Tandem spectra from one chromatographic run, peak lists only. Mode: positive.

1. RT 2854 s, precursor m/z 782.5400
{227.201, 100}
{207.998, 91}
{255.232, 90}
{184.073, 74}
{256.235, 64}
{228.204, 56}
{575.503, 24}
{120.966, 17}
{597.486, 11}
{257.238, 9}
{229.207, 8}
{782.547, 7}
{95.086, 5}
{110.021, 4}
{109.101, 3}
{146.982, 3}
{265.253, 2}
{135.117, 2}

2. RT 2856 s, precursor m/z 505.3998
{469.664, 100}
{445.660, 62}
{415.419, 57}
{335.414, 46}
{459.385, 41}
{279.288, 41}
{417.464, 41}
{461.695, 37}
{446.514, 34}
{463.505, 33}
{473.704, 25}
{281.176, 24}
{421.489, 24}
{475.580, 23}
{476.748, 23}
{478.210, 23}
{191.096, 22}
{205.226, 22}
{121.153, 21}
{370.960, 20}
{283.113, 20}
{460.520, 20}

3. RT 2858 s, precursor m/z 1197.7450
{1180.164, 100}
{1040.054, 92}
{603.663, 80}
{881.850, 76}
{1085.009, 73}
{722.793, 70}
{897.861, 68}
{1122.539, 57}
{1162.226, 57}
{605.269, 56}
{1138.732, 56}
{1134.277, 54}
{1038.905, 53}
{1014.639, 48}
{1034.868, 45}
{1169.088, 40}
{863.852, 37}
{937.977, 36}
{497.271, 36}
{687.837, 30}
{1153.645, 29}
{589.384, 28}

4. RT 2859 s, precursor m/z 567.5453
{549.624, 100}
{511.519, 24}
{548.911, 20}
{550.604, 18}
{522.622, 8}
{510.866, 5}
{507.605, 5}
{521.747, 4}
{506.685, 4}
{531.733, 4}
{535.635, 3}
{493.583, 3}
{532.696, 2}
{508.805, 2}

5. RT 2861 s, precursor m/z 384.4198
{357.235, 100}
{113.154, 6}
{213.097, 5}
{354.719, 4}
{337.654, 4}
{272.701, 3}
{358.322, 2}
{240.292, 2}

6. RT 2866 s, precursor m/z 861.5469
{601.685, 100}
{843.730, 58}
{497.459, 32}
{676.906, 26}
{501.435, 21}
{844.683, 13}
{581.480, 12}
{479.361, 12}
{575.769, 10}
{499.425, 10}
{579.364, 9}
{803.358, 8}
{600.670, 8}
{619.916, 7}
{749.716, 7}
{599.780, 7}
{537.755, 6}
{483.451, 6}
{299.192, 6}
{803.982, 5}
{829.890, 5}
{675.936, 5}

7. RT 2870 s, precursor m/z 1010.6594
{992.948, 100}
{506.740, 42}
{848.958, 26}
{524.809, 14}
{830.901, 13}
{899.027, 13}
{668.806, 9}
{897.969, 9}
{906.715, 9}
{993.941, 6}
{699.048, 6}
{975.108, 6}
{961.282, 6}
{881.656, 6}
{786.186, 5}
{691.745, 5}
{779.062, 5}
{811.917, 5}
{713.867, 5}
{930.101, 5}
{359.370, 4}
{940.945, 4}

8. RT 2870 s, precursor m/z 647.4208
{591.361, 100}
{647.424, 69}
{535.298, 68}
{479.236, 10}

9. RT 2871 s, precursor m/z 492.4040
{447.526, 100}
{446.856, 7}
{448.400, 2}

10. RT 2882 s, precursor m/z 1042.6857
{556.715, 100}
{880.865, 43}
{718.664, 30}
{951.745, 26}
{538.740, 25}
{1024.963, 10}
{880.193, 9}
{498.608, 5}
{821.609, 4}
{520.847, 3}
{1025.970, 3}
{719.627, 2}

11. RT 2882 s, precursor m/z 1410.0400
{705.769, 100}
{704.787, 89}
{706.778, 25}
{719.799, 14}
{718.780, 11}
{888.883, 6}
{887.900, 5}
{720.853, 4}
{1350.336, 4}
{1351.416, 3}
{889.891, 2}

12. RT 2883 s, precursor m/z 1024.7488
{283.264, 100}
{227.201, 92}
{255.232, 17}
{99.044, 3}
{95.086, 2}
{111.044, 2}

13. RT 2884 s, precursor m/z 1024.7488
{227.281, 100}
{1007.961, 28}
{538.745, 17}
{284.119, 13}
{862.992, 7}
{487.458, 7}
{543.620, 7}
{309.357, 4}
{531.520, 4}
{1007.197, 3}
{587.634, 3}
{725.832, 3}
{520.751, 3}
{700.851, 3}

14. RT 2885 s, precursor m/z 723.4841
{184.073, 100}
{540.477, 27}
{664.464, 18}
{185.078, 14}
{124.112, 7}
{146.981, 7}
{341.364, 6}
{345.762, 6}
{196.186, 5}
{524.821, 5}
{206.996, 5}
{583.409, 5}
{696.145, 5}
{218.205, 4}

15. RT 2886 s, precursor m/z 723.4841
{664.678, 100}
{705.819, 56}
{390.354, 45}
{184.113, 36}
{704.884, 31}
{364.423, 24}
{706.838, 22}
{391.477, 15}
{482.462, 15}
{664.027, 11}
{660.707, 10}
{185.099, 10}
{609.528, 8}
{365.425, 8}
{333.290, 7}
{665.735, 7}
{666.706, 7}
{647.662, 7}
{383.464, 7}
{538.624, 6}
{362.381, 6}
{649.965, 6}

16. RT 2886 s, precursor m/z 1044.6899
{558.735, 100}
{882.762, 98}
{557.844, 87}
{556.699, 78}
{720.837, 41}
{1026.926, 30}
{719.798, 27}
{539.767, 17}
{540.719, 15}
{881.196, 12}
{953.898, 10}
{718.728, 10}
{883.513, 6}
{538.845, 6}
{717.793, 5}
{953.219, 4}
{731.874, 4}
{865.052, 4}
{880.291, 3}
{522.905, 3}
{721.929, 3}
{1028.100, 3}

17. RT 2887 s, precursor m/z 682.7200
{665.633, 100}
{664.768, 48}
{344.194, 23}
{624.788, 23}
{619.674, 20}
{626.688, 19}
{601.784, 14}
{541.770, 12}
{637.702, 11}
{488.552, 7}
{647.883, 7}
{497.714, 7}
{547.739, 6}
{627.542, 5}
{580.871, 5}
{654.553, 5}
{524.681, 5}
{623.714, 5}
{581.936, 5}
{622.576, 4}
{598.713, 4}
{594.789, 4}

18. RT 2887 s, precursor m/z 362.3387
{362.342, 100}
{109.101, 9}
{344.331, 9}
{123.117, 8}
{98.138, 6}
{175.084, 5}
{133.058, 4}
{291.026, 4}

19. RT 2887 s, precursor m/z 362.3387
{307.370, 100}
{271.292, 98}
{152.960, 79}
{302.359, 78}
{207.060, 64}
{261.241, 56}
{272.776, 56}
{126.087, 52}
{221.209, 48}
{178.087, 48}
{335.353, 44}
{249.309, 44}
{211.256, 44}
{346.420, 42}
{247.114, 38}
{137.171, 35}
{99.134, 32}
{189.838, 31}
{251.241, 29}
{177.079, 28}
{172.094, 27}

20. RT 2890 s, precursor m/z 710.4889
{647.423, 100}
{591.361, 67}
{553.309, 34}
{609.371, 29}
{535.298, 25}
{497.246, 17}
{665.433, 9}
{495.266, 4}
{479.235, 3}
{551.329, 2}
{184.073, 2}

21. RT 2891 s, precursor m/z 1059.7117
{940.908, 100}
{948.147, 92}
{1024.086, 90}
{704.788, 80}
{1041.842, 76}
{1021.776, 75}
{911.858, 66}
{597.552, 56}
{736.684, 55}
{763.651, 54}
{838.219, 52}
{498.431, 49}
{1010.201, 47}
{591.405, 42}
{650.951, 42}
{385.692, 42}
{613.845, 42}
{1042.898, 41}
{553.977, 41}
{690.631, 41}
{361.400, 40}
{1032.024, 39}

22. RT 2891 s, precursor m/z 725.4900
{255.232, 100}
{309.279, 75}
{184.074, 68}
{155.010, 46}
{211.037, 28}
{310.285, 27}
{362.278, 26}
{256.235, 24}
{361.275, 24}
{541.467, 15}
{665.570, 15}
{98.984, 12}
{542.479, 11}
{665.471, 11}
{525.546, 11}
{626.676, 10}
{116.060, 10}
{269.226, 9}
{269.856, 9}
{113.866, 8}
{110.935, 8}

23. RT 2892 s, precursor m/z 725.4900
{364.431, 100}
{665.752, 74}
{707.818, 44}
{706.809, 42}
{365.441, 41}
{666.698, 39}
{583.824, 14}
{184.177, 13}
{584.824, 11}
{611.436, 6}
{667.938, 6}
{669.766, 6}
{648.681, 6}
{664.814, 5}
{475.567, 5}
{613.875, 5}
{627.862, 5}
{589.893, 4}
{612.876, 4}
{390.303, 4}
{310.385, 4}
{623.737, 4}

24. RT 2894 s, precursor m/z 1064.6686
{902.882, 100}
{903.868, 42}
{527.324, 4}

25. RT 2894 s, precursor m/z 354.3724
{103.131, 100}
{175.220, 60}
{337.417, 42}
{335.712, 4}
{125.117, 3}
{111.116, 2}
{267.257, 2}

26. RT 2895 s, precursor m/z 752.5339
{184.140, 100}
{390.442, 71}
{734.876, 24}
{665.576, 20}
{611.837, 16}
{692.654, 13}
{693.697, 9}
{647.694, 8}
{184.926, 7}
{735.778, 5}
{389.432, 5}
{572.800, 4}
{694.803, 3}
{568.719, 3}
{733.834, 3}
{486.500, 2}
{569.659, 2}
{676.704, 2}

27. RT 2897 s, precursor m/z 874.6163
{689.836, 100}
{210.209, 20}
{856.909, 18}
{840.956, 7}
{339.373, 5}
{614.767, 4}
{762.745, 4}
{761.925, 3}
{816.853, 3}
{690.923, 3}
{814.553, 3}
{857.990, 3}
{829.896, 2}
{787.857, 2}

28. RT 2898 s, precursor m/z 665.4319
{647.609, 100}
{609.515, 39}
{591.566, 12}
{648.566, 4}
{553.481, 3}

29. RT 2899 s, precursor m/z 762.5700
{577.731, 100}
{621.774, 27}
{576.717, 18}
{575.747, 13}
{184.176, 12}
{704.741, 9}
{744.832, 7}
{675.598, 5}
{185.142, 3}
{578.673, 2}

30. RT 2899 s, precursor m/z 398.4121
{380.389, 100}
{356.389, 66}
{338.378, 27}
{354.373, 23}
{368.389, 22}
{312.363, 15}
{97.101, 8}
{300.326, 5}
{370.406, 4}
{111.117, 3}
{298.311, 3}
{310.348, 3}
{350.376, 3}
{324.362, 3}
{326.338, 3}
{282.316, 2}
{336.366, 2}
{106.921, 2}

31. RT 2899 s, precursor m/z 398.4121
{299.342, 100}
{337.751, 42}
{339.378, 36}
{283.355, 27}
{170.214, 20}
{114.153, 19}
{371.431, 18}
{199.230, 17}
{389.425, 16}
{357.431, 16}
{350.835, 15}
{271.340, 14}
{322.384, 13}
{211.160, 12}

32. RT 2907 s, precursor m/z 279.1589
{205.133, 100}
{149.123, 19}
{205.802, 10}

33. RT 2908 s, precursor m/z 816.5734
{631.794, 100}
{798.756, 45}
{184.109, 28}
{782.809, 23}
{799.891, 19}
{758.780, 13}
{729.705, 10}
{704.862, 9}
{784.740, 7}
{603.740, 6}
{269.193, 6}
{703.849, 5}
{632.850, 5}
{575.656, 5}
{702.687, 5}
{461.353, 5}
{711.459, 4}
{565.572, 4}
{719.078, 4}
{542.792, 4}
{486.518, 4}
{725.495, 3}

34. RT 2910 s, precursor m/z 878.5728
{860.878, 100}
{861.839, 27}
{829.810, 24}
{819.838, 23}
{797.915, 22}
{794.098, 21}
{766.960, 21}
{802.919, 19}
{624.794, 19}
{679.883, 19}
{847.111, 18}
{818.903, 17}
{820.944, 16}
{625.688, 15}
{793.344, 14}
{843.919, 14}
{712.228, 14}
{844.973, 14}
{550.581, 13}
{733.627, 12}
{661.863, 12}
{720.844, 12}

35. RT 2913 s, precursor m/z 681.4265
{184.073, 100}
{513.240, 91}
{569.303, 79}
{185.077, 40}
{186.078, 36}
{537.277, 27}
{591.360, 26}
{625.366, 21}
{535.297, 20}
{647.422, 16}
{593.339, 15}
{481.213, 11}
{495.268, 10}
{457.178, 10}
{187.082, 7}
{479.231, 5}
{311.295, 5}
{439.204, 4}
{681.428, 4}
{649.407, 3}
{125.000, 3}

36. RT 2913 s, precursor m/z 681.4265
{625.603, 100}
{569.513, 15}
{647.675, 11}
{184.216, 6}
{626.675, 3}
{185.189, 3}
{186.217, 3}
{591.557, 3}

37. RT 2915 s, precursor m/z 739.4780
{599.680, 100}
{184.103, 91}
{722.775, 90}
{377.378, 54}
{681.625, 34}
{488.582, 28}
{364.391, 28}
{721.744, 25}
{680.667, 25}
{475.513, 24}
{185.065, 20}
{723.754, 16}
{598.598, 15}
{390.349, 15}
{500.524, 12}
{351.431, 12}
{682.712, 11}
{609.026, 10}
{695.766, 7}
{528.611, 7}
{684.670, 7}
{318.319, 6}

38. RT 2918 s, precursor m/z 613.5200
{595.777, 100}
{557.578, 83}
{357.258, 57}
{358.222, 55}
{356.313, 46}
{594.855, 27}
{596.697, 27}
{355.412, 20}
{555.730, 19}
{578.843, 18}
{539.760, 13}
{550.772, 12}
{482.740, 11}
{581.767, 8}
{580.429, 8}
{556.774, 8}
{501.507, 7}
{529.688, 7}
{359.231, 7}
{473.474, 7}
{577.749, 7}
{326.176, 7}

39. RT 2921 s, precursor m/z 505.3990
{487.572, 100}
{449.514, 15}
{445.529, 13}
{469.560, 12}
{488.449, 7}
{473.560, 5}
{486.677, 4}
{448.818, 4}
{477.421, 4}
{407.499, 3}
{203.958, 3}
{417.344, 3}
{496.927, 3}
{389.329, 2}
{418.460, 2}
{435.519, 2}
{235.282, 2}
{443.747, 2}

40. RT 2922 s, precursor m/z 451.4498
{123.127, 100}
{193.219, 75}
{125.093, 69}
{109.096, 60}
{165.160, 52}
{129.120, 47}
{111.109, 44}
{137.166, 36}
{139.176, 35}
{155.193, 26}
{291.306, 26}
{153.178, 26}
{405.491, 23}
{95.128, 21}
{401.493, 17}
{307.377, 16}
{267.326, 14}
{253.299, 13}
{205.245, 13}

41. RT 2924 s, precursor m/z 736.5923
{227.273, 100}
{255.937, 14}
{227.908, 13}
{719.760, 8}
{595.681, 7}
{551.692, 5}
{718.889, 4}
{299.343, 2}
{184.130, 2}
{390.390, 2}

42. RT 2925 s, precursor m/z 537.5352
{300.063, 100}
{299.062, 79}
{183.149, 74}
{149.045, 68}
{416.039, 56}
{282.052, 51}
{281.051, 46}
{425.150, 41}
{481.212, 37}
{184.153, 24}
{167.056, 23}
{478.867, 23}
{419.853, 21}
{345.979, 18}
{490.501, 18}
{344.977, 18}
{369.089, 15}
{360.031, 15}
{415.033, 14}
{322.914, 14}
{359.027, 12}
{123.116, 11}

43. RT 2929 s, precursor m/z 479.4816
{123.165, 100}
{444.746, 54}
{153.187, 38}
{166.215, 15}
{124.141, 13}
{418.679, 13}
{422.714, 13}
{420.681, 13}
{127.084, 13}
{180.194, 12}
{167.172, 12}
{417.689, 11}
{320.390, 10}

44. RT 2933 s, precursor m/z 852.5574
{835.109, 100}
{184.235, 95}
{714.034, 31}
{740.790, 27}
{792.906, 26}
{835.852, 25}
{834.298, 25}
{711.985, 23}
{573.763, 19}
{793.878, 18}
{584.041, 18}
{794.988, 18}
{776.961, 17}
{557.710, 16}
{496.418, 15}
{669.978, 14}
{789.630, 13}
{601.854, 13}
{803.869, 13}
{626.112, 13}
{751.000, 12}
{779.570, 12}

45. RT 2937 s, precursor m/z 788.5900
{603.701, 100}
{184.102, 37}
{602.735, 19}
{601.685, 11}
{730.741, 9}
{770.840, 5}
{604.489, 4}
{185.097, 2}

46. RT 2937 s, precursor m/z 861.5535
{184.073, 100}
{264.269, 26}
{265.271, 15}
{204.086, 6}
{252.270, 5}
{131.155, 4}
{313.273, 4}
{519.488, 4}
{617.215, 3}
{779.675, 3}
{273.935, 3}
{367.673, 3}
{602.698, 3}
{424.149, 3}
{204.909, 3}
{261.206, 3}
{220.216, 3}
{294.023, 3}
{116.953, 3}
{653.928, 3}
{149.129, 3}
{95.951, 2}

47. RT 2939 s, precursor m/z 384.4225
{103.109, 100}
{337.389, 84}
{175.170, 68}
{355.279, 41}
{314.378, 30}
{338.670, 20}
{213.064, 14}
{348.420, 12}
{368.441, 10}
{329.215, 9}

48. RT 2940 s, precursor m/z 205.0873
{149.082, 100}
{187.187, 69}
{135.134, 30}
{188.192, 20}
{161.056, 11}
{164.161, 10}
{149.845, 7}
{89.051, 5}
{143.151, 2}

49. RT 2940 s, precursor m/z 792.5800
{184.073, 100}
{246.089, 17}
{609.394, 17}
{486.372, 5}
{185.077, 4}
{186.077, 4}
{192.003, 3}
{227.200, 3}
{109.102, 2}
{694.577, 2}
{600.172, 2}

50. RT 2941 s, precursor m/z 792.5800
{774.839, 100}
{609.638, 67}
{651.707, 67}
{607.831, 39}
{184.154, 30}
{733.716, 24}
{403.367, 21}
{734.802, 18}
{633.756, 15}
{678.708, 15}
{634.760, 14}
{555.681, 13}
{775.808, 13}
{680.727, 13}
{650.960, 12}
{757.801, 12}
{756.833, 11}
{716.990, 10}
{489.577, 9}
{454.490, 9}
{538.449, 8}
{435.365, 8}

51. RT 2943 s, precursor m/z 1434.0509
{730.754, 100}
{704.751, 85}
{718.784, 13}
{744.936, 12}
{1375.395, 5}
{913.885, 5}
{887.817, 4}
{705.753, 3}

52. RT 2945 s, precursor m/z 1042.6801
{1024.953, 100}
{556.810, 13}
{951.642, 13}
{880.788, 13}
{537.759, 10}
{538.751, 9}
{1024.343, 9}
{536.700, 9}
{862.924, 7}
{498.576, 4}
{821.636, 3}
{514.522, 3}
{555.919, 3}
{938.938, 2}
{729.821, 2}
{879.054, 2}
{718.792, 2}
{930.051, 2}
{1009.050, 2}
{714.439, 2}
{994.100, 2}

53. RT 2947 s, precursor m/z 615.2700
{598.311, 100}
{342.241, 14}
{596.908, 6}
{341.221, 4}
{558.710, 3}
{503.778, 2}
{516.558, 2}

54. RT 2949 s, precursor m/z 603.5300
{585.756, 100}
{345.422, 63}
{545.647, 36}
{547.562, 27}
{177.223, 26}
{528.732, 23}
{584.833, 22}
{529.693, 21}
{586.660, 20}
{566.882, 19}
{149.161, 16}
{546.729, 16}
{161.199, 14}
{201.226, 13}
{173.226, 13}
{291.318, 12}
{159.191, 11}
{131.163, 10}
{567.783, 10}
{145.174, 10}
{171.157, 10}

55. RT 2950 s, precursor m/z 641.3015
{585.571, 100}
{596.553, 41}
{623.844, 36}
{622.697, 30}
{542.545, 12}
{583.688, 11}
{584.609, 10}
{529.505, 9}
{595.607, 7}
{538.748, 7}
{624.758, 6}
{541.575, 6}
{597.448, 5}
{539.622, 5}
{557.621, 5}
{598.505, 5}
{454.295, 4}
{582.756, 4}
{567.624, 4}
{516.743, 4}
{586.542, 4}
{543.663, 3}

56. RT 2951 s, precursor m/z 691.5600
{184.190, 100}
{185.175, 31}
{673.774, 16}
{186.157, 10}
{672.879, 3}

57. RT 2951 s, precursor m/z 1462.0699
{731.779, 100}
{730.776, 88}
{732.765, 24}
{745.774, 15}
{744.780, 13}
{914.849, 6}
{913.853, 5}
{746.752, 4}
{1402.383, 4}
{1403.438, 2}

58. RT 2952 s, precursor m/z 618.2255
{599.779, 100}
{600.784, 95}
{505.676, 33}
{571.813, 21}
{559.804, 17}
{561.718, 16}
{601.496, 13}
{544.659, 13}
{543.675, 12}
{560.693, 11}
{572.788, 11}
{562.682, 11}
{534.301, 9}
{583.689, 9}
{584.702, 8}
{573.711, 8}
{574.795, 8}
{501.771, 7}
{529.751, 7}
{477.287, 7}
{511.790, 6}
{462.772, 6}

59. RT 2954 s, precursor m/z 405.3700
{349.401, 100}
{167.179, 83}
{294.781, 78}
{251.264, 70}
{369.414, 48}
{388.477, 41}
{211.269, 31}
{395.897, 27}
{107.134, 26}
{136.150, 23}
{177.129, 21}
{283.952, 19}

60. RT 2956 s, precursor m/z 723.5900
{184.073, 100}
{185.077, 24}
{186.078, 10}
{664.467, 2}

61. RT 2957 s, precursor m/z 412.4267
{300.326, 100}
{394.405, 68}
{352.393, 28}
{338.378, 24}
{282.317, 14}
{326.339, 9}
{244.179, 8}
{240.299, 7}
{363.376, 7}
{200.004, 7}
{361.993, 7}
{93.047, 6}

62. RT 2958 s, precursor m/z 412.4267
{356.436, 100}
{243.269, 58}
{191.215, 52}
{301.307, 48}
{125.123, 38}
{367.450, 25}
{208.054, 24}
{287.331, 23}
{355.433, 23}
{357.289, 21}

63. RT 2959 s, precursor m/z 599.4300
{580.805, 100}
{581.778, 83}
{543.605, 65}
{542.619, 18}
{496.794, 15}
{482.772, 13}
{541.732, 13}
{398.691, 11}
{564.941, 10}
{538.802, 7}
{582.644, 7}
{524.760, 7}
{497.704, 6}
{563.826, 6}
{510.716, 6}
{412.679, 6}
{536.773, 6}
{483.662, 5}
{384.654, 5}
{393.479, 5}
{539.740, 5}
{426.758, 4}

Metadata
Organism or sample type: Homo sapiens
Instrument: LTQ Orbitrap Velos
Material: primary human airway epithelial cells
Method: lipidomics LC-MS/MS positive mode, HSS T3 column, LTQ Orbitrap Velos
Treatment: mock infection
Time: 24 h
Data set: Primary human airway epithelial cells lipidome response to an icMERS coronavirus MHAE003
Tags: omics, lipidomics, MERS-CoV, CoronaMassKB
